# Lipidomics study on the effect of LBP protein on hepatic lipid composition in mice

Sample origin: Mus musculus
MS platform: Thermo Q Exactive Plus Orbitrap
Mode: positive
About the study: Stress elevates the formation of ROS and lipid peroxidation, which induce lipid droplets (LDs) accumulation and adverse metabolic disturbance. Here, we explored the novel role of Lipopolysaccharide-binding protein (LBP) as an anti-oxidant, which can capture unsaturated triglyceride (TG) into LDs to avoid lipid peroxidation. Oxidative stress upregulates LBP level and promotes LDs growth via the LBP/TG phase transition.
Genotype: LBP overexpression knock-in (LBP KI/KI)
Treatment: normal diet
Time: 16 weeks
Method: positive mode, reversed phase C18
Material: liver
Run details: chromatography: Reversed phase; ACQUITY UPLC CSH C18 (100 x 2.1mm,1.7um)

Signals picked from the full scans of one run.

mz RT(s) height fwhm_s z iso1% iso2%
269.2276 788 2.1e6 7 1 22 -
766.6601 788 2.0e6 14 1 51 16
859.2560 788 1.2e6 6 1 67 62
787.5889 788 8.2e5 14 - - -
1295.3715 788 8.1e5 6 1 99 78
1294.3708 788 6.0e5 7 - - -
874.2706 788 1.9e5 6 - - -
836.7383 788 1.0e5 11 - - -
836.6632 788 9.4e4 6 - - -
794.6914 789 4.7e5 15 1 50 15
831.6723 789 2.0e5 15 - - -
548.4619 789 1.6e5 6 - - -
467.3757 789 1.5e5 15 - - -
288.9234 791 7.4e5 64 - - -
876.8059 791 4.5e5 5 1 61 -
874.7902 791 3.7e5 5 - - -
881.7617 791 9.8e4 49 - - -
356.9111 792 2.0e5 65 - - -
680.5868 792 1.1e5 5 - - -
788.5912 793 4.1e5 14 1 32 -
808.6829 793 2.2e5 15 - - -
807.6877 793 2.0e5 17 - - -
688.6257 795 1.8e5 8 1 48 -
666.6435 795 1.8e5 7 - - -
695.5631 795 1.5e5 6 - - -
493.3915 795 1.3e5 14 - - -
857.6895 795 9.8e4 11 - - -
634.6176 796 1.1e6 7 1 44 -
797.6314 796 1.1e6 11 1 57 18
792.6761 796 7.4e5 11 1 67 -
616.6072 796 4.6e5 7 1 48 -
813.6054 796 3.3e5 10 1 52 19
220.9358 796 2.7e5 171 - - -
624.6331 796 1.9e5 18 1 39 -
820.7081 796 1.4e5 11 1 65 -
648.6335 796 1.1e5 10 - - -
819.6867 796 1.0e5 11 - - -
656.5999 797 1.7e6 7 1 44 12
530.5303 797 7.8e5 7 1 40 -
595.6539 797 7.6e5 7 1 39 -
609.6698 797 7.6e5 7 1 45 -
566.6016 797 5.5e5 7 - - -
567.5988 797 3.8e5 7 - - -
552.5860 797 3.5e5 7 1 48 -
669.5473 797 2.4e5 6 - - -
640.6276 797 1.3e5 6 - - -
662.6097 797 1.3e5 6 - - -
492.8869 797 9.6e4 57 - - -
294.8673 799 1.0e5 166 - - -
1116.3614 800 2.2e5 6 - - -
1114.3616 800 1.8e5 6 - - -
630.5838 802 1.0e6 6 1 40 -
608.6019 802 5.4e5 7 1 46 -
590.5906 802 2.8e5 6 - - -
844.6840 802 1.3e5 15 - - -
308.8599 802 9.0e4 60 - - -
820.6681 806 1.1e6 7 1 52 17
798.6862 806 6.5e5 7 1 55 -
780.6754 806 1.3e5 6 - - -
803.7050 807 2.5e5 8 1 47 -
818.6678 807 9.0e4 6 - - -
656.5999 809 5.8e5 7 - - -
634.6175 809 3.7e5 7 - - -
616.6069 809 1.8e5 6 - - -
841.7208 809 1.7e5 6 1 52 -
727.5706 810 1.6e6 7 1 55 15
772.6291 810 1.0e6 7 1 55 19
765.5266 810 8.0e5 7 1 55 24
974.7552 810 2.5e5 6 1 59 -
996.7381 810 1.8e5 6 1 67 -
785.6265 810 1.5e5 8 - - -
786.6198 810 1.4e5 6 - - -
579.5379 810 1.0e5 15 - - -
619.5311 811 1.5e6 7 1 39 9
269.2275 811 5.8e5 7 1 19 -
635.5052 811 3.1e5 8 1 40 -
894.7009 813 2.0e5 6 - - -
292.2284 813 9.1e4 167 - - -
905.6743 814 1.6e6 7 1 56 15
853.6601 814 9.2e5 7 1 49 -
671.5629 814 8.3e5 8 1 47 14
838.1880 814 5.6e5 7 - - -
973.6628 814 4.6e5 8 1 46 -
666.6072 814 4.1e5 7 1 39 -
203.9228 814 4.0e5 7 - - -
895.6450 814 3.3e5 8 1 49 52
915.6293 814 3.0e5 7 1 61 -
899.6569 814 2.9e5 8 1 84 -
687.5384 814 2.3e5 7 - - -
203.9290 814 2.3e5 7 - - -
204.1736 814 2.1e5 7 - - -
1041.6494 814 2.0e5 8 1 53 -
935.6552 814 2.0e5 7 1 81 -
983.6174 814 1.8e5 8 - - -
957.6375 814 1.8e5 7 - - -
922.6651 814 1.5e5 7 - - -
987.5809 814 1.5e5 7 - - -
1051.6057 814 1.2e5 5 - - -
1035.6362 814 1.2e5 8 1 69 -
204.1797 814 1.2e5 5 - - -
605.5544 814 9.9e4 6 - - -
316.2496 814 9.4e4 164 - - -
645.5469 815 1.7e6 7 1 40 11
661.5206 815 5.0e5 7 1 42 -
640.5911 815 4.9e5 7 1 41 -
967.6451 815 1.8e5 8 1 80 -
914.6239 815 1.8e5 7 - - -
447.8428 815 1.7e5 5 - - -
963.6345 815 1.5e5 8 1 53 -
694.6019 815 1.3e5 5 - - -
982.6122 815 1.3e5 7 - - -
699.5572 815 1.2e5 5 - - -
883.6790 815 9.5e4 7 - - -
811.6469 817 2.3e5 8 1 46 -
427.3292 817 1.3e5 7 - - -
1031.6210 817 1.0e5 8 - - -
876.8064 824 6.1e5 6 1 57 -
874.7910 824 4.0e5 6 1 57 -
870.6998 824 2.4e5 7 1 65 -
697.5785 824 1.5e5 7 - - -
692.6237 824 8.8e4 6 - - -
1368.3900 826 4.2e5 7 1 128 -
686.5888 828 1.8e6 7 1 51 15
1318.2391 828 1.0e6 6 1 93 -
735.7379 828 9.5e5 7 1 49 -
749.7533 828 8.8e5 7 1 59 15
692.6704 828 6.0e5 7 1 29 -
738.6020 828 4.3e5 6 1 41 -
707.6837 828 3.6e5 7 1 42 -
706.6862 828 3.5e5 7 - - -
671.5644 828 3.0e5 7 - - -
728.5729 828 2.1e5 6 - - -
693.6909 828 1.8e5 6 - - -
666.6078 828 1.6e5 6 - - -
721.7216 828 1.6e5 6 - - -
440.8714 828 1.3e5 103 - - -
271.1553 828 1.0e5 170 - - -
415.2136 828 8.8e4 170 - - -
702.5480 828 8.7e4 6 - - -
355.2497 829 1.1e5 245 - - -
676.6249 829 8.7e4 5 - - -
799.6459 831 1.7e5 11 1 48 -
498.9037 831 8.7e4 85 - - -
522.5638 832 4.4e5 7 1 43 -
723.7379 832 3.7e5 7 1 51 -
709.7225 832 3.5e5 7 - - -
666.6548 832 2.7e5 5 - - -
680.6702 832 2.0e5 5 - - -
681.6684 832 1.5e5 5 - - -
825.6610 832 8.7e4 7 - - -
660.5732 833 8.4e5 7 1 42 19
712.5864 833 2.0e5 5 - - -
829.7211 835 6.7e5 8 1 64 14
948.2900 835 3.3e5 7 1 87 66
851.7023 835 1.9e5 8 1 46 -
812.7018 836 1.3e6 6 1 53 18
933.2751 836 1.3e6 7 1 83 67
947.2907 836 2.6e5 7 - - -
850.6572 836 1.1e5 6 - - -
331.1621 836 9.1e4 26 - - -
817.7196 837 3.1e5 7 1 58 -
671.6187 840 6.7e5 8 - - -
1189.3820 841 1.6e5 5 1 103 -
656.5862 843 2.2e5 18 1 44 -
661.5421 843 1.4e5 11 1 43 -
524.4616 844 1.1e6 10 - - -
682.6023 844 3.2e5 8 1 40 19
687.5578 844 3.0e5 8 1 46 -
708.6179 844 1.8e5 10 - - -
713.5740 844 1.6e5 7 - - -
710.6327 844 9.7e4 8 - - -
829.7209 845 1.5e6 6 1 48 18
773.6309 845 9.6e5 7 1 49 12
525.4670 845 8.2e5 10 1 35 -
269.2448 845 7.8e5 7 - - -
269.2413 845 7.0e5 6 - - -
768.6758 845 6.4e5 7 1 44 -
304.8959 845 3.9e5 107 - - -
269.2495 845 3.7e5 7 - - -
851.7031 845 2.2e5 7 1 52 -
789.6048 845 2.0e5 8 - - -
796.7045 845 1.7e5 8 - - -
911.7343 845 1.4e5 33 1 81 -
302.3071 845 1.0e5 18 - - -
268.2207 845 9.1e4 8 - - -
225.1861 845 8.9e4 153 - - -
213.1649 847 1.2e6 7 - - -
201.1649 847 8.1e5 7 - - -
799.6468 847 4.8e5 12 1 56 -
227.1810 847 3.9e5 7 - - -
270.2168 847 3.3e5 6 - - -
794.6915 847 3.0e5 12 1 67 -
214.1732 847 1.8e5 6 - - -
272.9457 847 1.2e5 169 - - -
815.6205 847 1.1e5 10 - - -
241.1964 847 9.4e4 6 - - -
434.8545 847 8.9e4 68 - - -
488.3616 847 8.8e4 169 - - -
500.3975 848 1.0e5 167 - - -
523.4541 850 1.7e5 10 - - -
550.4770 850 1.1e5 6 - - -
267.2128 850 8.9e4 7 - - -
672.6308 851 6.3e5 7 1 46 -
650.6489 851 6.3e5 7 1 41 -
226.9527 854 7.4e5 107 - - -
659.6188 854 3.8e5 7 - - -
835.6052 855 1.1e6 6 1 53 23
819.6307 855 8.1e5 6 1 56 18
624.6331 855 4.5e5 7 1 36 -
817.6158 855 3.7e5 7 1 72 -
646.6153 855 3.5e5 6 1 48 -
833.5889 855 1.4e5 6 - - -
684.6319 858 3.3e5 7 1 42 -
662.6496 858 1.9e5 6 - - -
1442.4110 859 3.1e5 6 1 138 -
668.6592 861 2.2e5 7 1 34 -
690.6413 861 1.7e5 7 - - -
909.7211 862 3.0e5 18 1 70 -
904.7650 862 2.2e5 17 1 66 -
637.7002 864 8.9e5 6 1 49 9
623.6853 864 8.4e5 6 1 44 -
558.5615 864 6.1e5 7 1 38 -
674.5888 864 5.2e5 6 1 44 -
594.6332 864 5.1e5 7 - - -
595.6312 864 3.8e5 7 - - -
580.6172 864 3.5e5 6 1 37 -
494.5322 864 2.6e5 7 - - -
737.7538 864 2.4e5 6 1 61 -
723.7378 864 2.3e5 6 - - -
424.8988 864 1.8e5 102 - - -
680.6705 864 1.5e5 7 - - -
694.6865 864 1.2e5 6 - - -
935.7359 864 1.1e5 11 - - -
695.6840 864 1.1e5 6 - - -
846.7007 865 9.4e4 6 - - -
413.2684 868 2.1e5 171 - - -
876.8064 869 7.6e5 6 1 62 -
874.7906 869 5.6e5 6 - - -
482.9566 869 5.2e5 7 2 68 -
964.9061 869 1.9e5 6 1 67 -
647.5628 872 1.1e6 8 1 46 10
663.5367 872 2.3e5 8 1 39 -
699.5948 872 1.3e5 6 - - -
642.6068 872 9.3e4 7 - - -
843.7372 873 1.3e5 6 - - -
673.5783 876 1.5e5 6 - - -
278.8946 876 1.4e5 103 - - -
1007.2952 878 1.1e6 7 1 101 92
1023.3088 878 4.9e5 7 1 75 44
1022.3095 878 4.8e5 7 - - -
1021.3110 878 3.2e5 6 - - -
362.9279 878 1.5e5 105 - - -
345.8991 878 1.4e5 107 - - -
269.2276 879 1.1e6 7 1 24 -
910.7227 882 1.1e5 7 - - -
904.7653 882 1.1e5 10 1 65 -
638.6492 884 2.2e5 6 - - -
660.6310 884 2.0e5 7 - - -
970.7606 884 1.3e5 28 1 62 -
975.7178 884 1.1e5 11 - - -
657.5852 884 9.7e4 6 - - -
721.5819 889 3.4e5 8 1 48 -
690.5840 889 3.0e5 8 1 48 -
1516.4290 889 2.6e5 6 1 145 -
711.5158 889 1.3e5 7 - - -
695.5419 889 1.2e5 6 - - -
874.7901 890 3.0e5 14 - - -
699.6000 890 3.0e5 8 1 60 -
710.6335 890 2.1e5 8 1 48 -
715.5897 890 1.4e5 8 - - -
800.7206 890 1.3e5 6 - - -
848.7745 890 1.2e5 14 - - -
718.6206 890 1.0e5 6 - - -
366.2001 890 9.6e4 103 - - -
688.6046 891 9.6e5 7 1 46 -
751.7694 891 6.4e5 6 1 53 -
737.7537 891 6.4e5 6 1 51 -
694.6864 891 4.0e5 6 - - -
740.6173 891 3.1e5 6 - - -
708.7020 891 2.7e5 6 - - -
736.6490 891 2.6e5 8 1 48 26
709.6996 891 2.4e5 6 - - -
741.6058 893 2.0e5 7 - - -
762.6647 893 1.4e5 23 - - -
876.8059 894 4.9e5 10 1 56 -
881.7629 894 2.8e5 10 - - -
883.7771 894 1.3e5 32 - - -
906.7800 895 4.0e5 14 1 61 28
911.7357 895 3.2e5 15 1 64 23
896.7501 897 3.4e5 7 1 72 -
372.8835 897 1.6e5 102 - - -
311.1278 897 1.3e5 103 - - -
251.1289 897 9.4e4 18 - - -
285.1710 897 9.1e4 98 - - -
839.6692 898 1.9e6 5 - - -
854.6811 898 1.1e6 8 1 85 34
853.6851 898 7.0e5 8 - - -
467.3176 898 3.5e5 5 - - -
645.4908 898 3.3e5 5 - - -
203.1613 898 3.3e5 5 - - -
713.5537 898 2.9e5 5 - - -
204.4000 898 2.9e5 5 - - -
603.4436 898 2.8e5 5 - - -
216.9239 898 2.5e5 105 - - -
882.7351 898 2.3e5 5 - - -
868.7203 898 2.1e5 7 1 74 -
441.3012 898 2.0e5 7 - - -
430.9160 898 1.9e5 103 - - -
932.7943 898 1.6e5 16 1 67 -
204.6509 898 1.5e5 5 - - -
684.6173 898 1.5e5 17 - - -
277.9115 898 1.3e5 103 - - -
203.4181 898 1.2e5 5 - - -
331.1913 898 1.2e5 5 - - -
934.8078 898 1.1e5 15 - - -
294.9404 898 1.1e5 99 - - -
420.8872 898 1.1e5 84 - - -
237.1132 898 1.0e5 26 - - -
239.2260 898 9.9e4 29 - - -
211.0977 898 9.2e4 102 - - -
560.4189 898 9.1e4 32 - - -
307.2281 898 8.8e4 171 - - -
990.7600 899 1.9e5 9 - - -
308.8598 899 1.5e5 91 - - -
219.2119 899 1.1e5 92 - - -
763.6681 899 1.0e5 22 - - -
614.4870 899 1.0e5 48 - - -
658.5148 899 9.1e4 57 - - -
909.7204 901 1.1e5 5 - - -
767.6207 901 1.1e5 23 - - -
945.6986 902 5.3e5 7 1 57 -
940.7431 902 4.8e5 7 1 66 -
961.6733 902 2.2e5 8 1 61 -
1464.9969 904 2.6e5 11 1 94 44
895.7395 904 2.3e5 33 - - -
995.7162 904 1.8e5 8 1 60 -
793.6357 904 1.5e5 18 1 57 -
597.4913 904 1.2e5 8 - - -
919.6837 905 1.2e5 7 - - -
914.7284 905 1.0e5 7 - - -
1488.9989 905 9.3e4 5 - - -
686.6465 906 5.0e5 5 - - -
937.7512 906 1.1e5 15 - - -
867.7090 906 1.1e5 20 - - -
552.4923 908 5.5e5 5 1 48 -
652.6640 908 4.9e5 5 - - -
674.6462 908 4.2e5 5 - - -
685.4400 908 9.5e4 167 1 60 -
1515.0139 909 4.3e5 7 1 99 59
1519.9668 909 2.6e5 7 1 99 49
647.5072 909 1.8e5 7 - - -
875.7937 909 1.5e5 8 - - -
879.7465 909 1.4e5 8 - - -
873.7362 909 9.0e4 21 1 69 -
1082.3152 910 1.5e6 6 1 85 64
1081.3141 910 1.4e6 6 - - -
864.7125 910 5.9e5 7 1 50 -
1096.3287 910 5.8e5 6 1 108 84
869.6673 910 4.5e5 7 1 57 -
1095.3301 910 4.3e5 6 - - -
885.6421 910 1.7e5 7 - - -
855.7459 910 1.3e5 25 - - -
819.6515 912 2.5e5 19 1 58 -
295.9579 912 1.7e5 151 - - -
972.7755 913 6.7e5 6 1 59 -
977.7318 913 5.4e5 6 1 57 -
686.6463 915 6.2e5 6 1 42 -
895.6833 915 4.6e5 13 1 62 -
664.6643 915 4.3e5 8 1 46 -
646.6535 915 1.8e5 12 - - -
911.6584 915 1.7e5 13 1 62 -
882.7683 915 1.0e5 19 - - -
971.7155 916 1.3e6 7 1 73 26
987.6886 916 4.7e5 6 1 71 41
838.6970 916 2.1e5 7 1 67 -
843.6525 916 1.9e5 7 1 51 -
564.6106 917 1.3e5 11 - - -
522.5638 919 7.9e5 6 - - -
893.7252 919 3.7e5 18 1 57 -
1419.9366 919 1.9e5 8 1 87 -
1397.9556 919 1.0e5 6 1 85 -
861.6400 919 9.5e4 10 - - -
915.7868 919 9.4e4 17 - - -
1491.0155 920 4.6e5 7 1 95 -
937.6730 920 3.9e5 5 1 65 -
1414.9820 920 3.4e5 10 1 93 44
888.7695 920 2.5e5 25 1 71 -
623.5072 920 2.4e5 7 - - -
547.4749 920 1.1e5 7 - - -
887.6575 920 9.7e4 5 - - -
1445.9513 921 2.0e6 8 1 90 44
1423.9699 921 1.3e6 8 1 86 42
921.6994 921 1.3e6 7 1 66 23
985.7158 921 7.1e5 5 - - -
972.7767 921 6.4e5 4 - - -
980.7618 921 6.2e5 10 1 66 -
913.7512 921 4.1e5 7 1 48 -
977.7315 921 4.0e5 4 - - -
963.7330 921 3.8e5 7 1 54 -
1008.7898 921 3.8e5 7 1 58 -
